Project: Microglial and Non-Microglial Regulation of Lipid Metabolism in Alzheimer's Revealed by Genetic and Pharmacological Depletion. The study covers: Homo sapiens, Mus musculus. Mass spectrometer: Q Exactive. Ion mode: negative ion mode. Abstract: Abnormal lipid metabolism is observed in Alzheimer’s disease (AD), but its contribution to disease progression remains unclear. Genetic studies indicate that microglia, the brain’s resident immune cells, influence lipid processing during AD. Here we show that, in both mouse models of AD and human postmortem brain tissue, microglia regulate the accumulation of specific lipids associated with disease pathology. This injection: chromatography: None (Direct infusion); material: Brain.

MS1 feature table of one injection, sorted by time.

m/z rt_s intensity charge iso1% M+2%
769.499 25 5.7e4 - - -
703.598 26 5.9e4 - - -
876.525 31 5.8e4 - - -
877.623 34 5.0e4 - - -
886.919 36 6.0e4 - - -
895.577 38 6.0e4 - - -
792.950 38 5.5e4 - - -
833.643 38 5.2e4 - - -
910.547 38 5.2e4 - - -
592.946 39 5.9e4 - - -
544.447 40 6.0e4 - - -
946.577 41 6.0e4 - - -
793.555 41 5.9e4 - - -
741.668 41 5.7e4 - - -
771.678 41 5.5e4 - - -
898.506 41 4.9e4 - - -
748.636 41 4.4e4 - - -
754.493 42 5.7e4 - - -
812.722 42 5.5e4 - - -
631.559 42 5.4e4 - - -
838.536 42 5.1e4 - - -
858.655 48 6.0e4 - - -
655.504 48 5.8e4 - - -
592.964 48 5.4e4 - - -
702.542 48 4.6e4 - - -
688.946 48 4.4e4 - - -
823.540 49 5.8e4 - - -
741.669 49 4.9e4 - - -
793.556 49 5.6e4 - - -
751.426 49 5.3e4 - - -
801.482 52 5.8e4 - - -
726.650 52 5.7e4 - - -
746.621 53 5.9e4 - - -
690.577 53 5.8e4 - - -
644.571 53 5.7e4 - - -
726.453 53 5.1e4 - - -
864.565 53 4.9e4 - - -
759.643 53 5.1e4 - - -
581.431 53 5.0e4 - - -
592.486 53 4.5e4 - - -
796.727 54 4.8e4 - - -
532.296 55 5.9e4 - - -
718.534 56 5.7e4 - - -
734.531 56 5.3e4 - - -
877.622 56 4.8e4 - - -
688.598 56 5.7e4 - - -
759.679 56 5.6e4 - - -
568.436 56 5.4e4 - - -
779.477 57 5.8e4 - - -
685.588 57 5.7e4 - - -
770.932 57 5.7e4 - - -
884.444 57 5.6e4 - - -
609.947 57 5.6e4 - - -
751.426 57 4.4e4 - - -
781.472 58 5.4e4 - - -
807.569 58 5.3e4 - - -
856.533 58 5.2e4 - - -
780.408 58 5.1e4 - - -
804.934 58 4.5e4 - - -
876.583 58 4.4e4 - - -
770.566 58 5.9e4 - - -
859.622 59 4.5e4 - - -
800.562 60 4.5e4 - - -
768.953 60 4.4e4 - - -
529.986 60 5.5e4 - - -
726.650 60 5.4e4 - - -
659.590 60 4.5e4 - - -
849.593 60 4.5e4 - - -
721.500 61 5.6e4 - - -
781.556 61 5.0e4 - - -
851.492 61 4.6e4 - - -
785.486 61 6.0e4 - - -
970.916 61 5.8e4 - - -
792.565 62 5.9e4 - - -
781.473 62 5.8e4 - - -
758.566 62 5.6e4 - - -
632.445 62 4.0e4 - - -
845.543 63 5.3e4 - - -
591.492 63 5.2e4 - - -
820.602 63 4.1e4 - - -
576.473 63 4.5e4 - - -
878.518 64 6.0e4 - - -
574.475 64 5.9e4 - - -
769.498 64 4.9e4 - - -
805.472 64 4.6e4 - - -
821.853 64 4.6e4 - - -
804.934 64 4.0e4 - - -
586.861 65 5.1e4 - - -
809.588 65 5.0e4 - - -
673.570 65 4.9e4 - - -
732.551 65 5.8e4 - - -
765.536 65 5.7e4 - - -
775.932 65 4.9e4 - - -
944.506 65 4.6e4 - - -
655.504 65 4.5e4 - - -
531.302 66 5.2e4 - - -
872.516 66 4.9e4 - - -
786.707 66 4.4e4 - - -
743.648 66 6.0e4 - - -
923.608 67 4.0e4 - - -
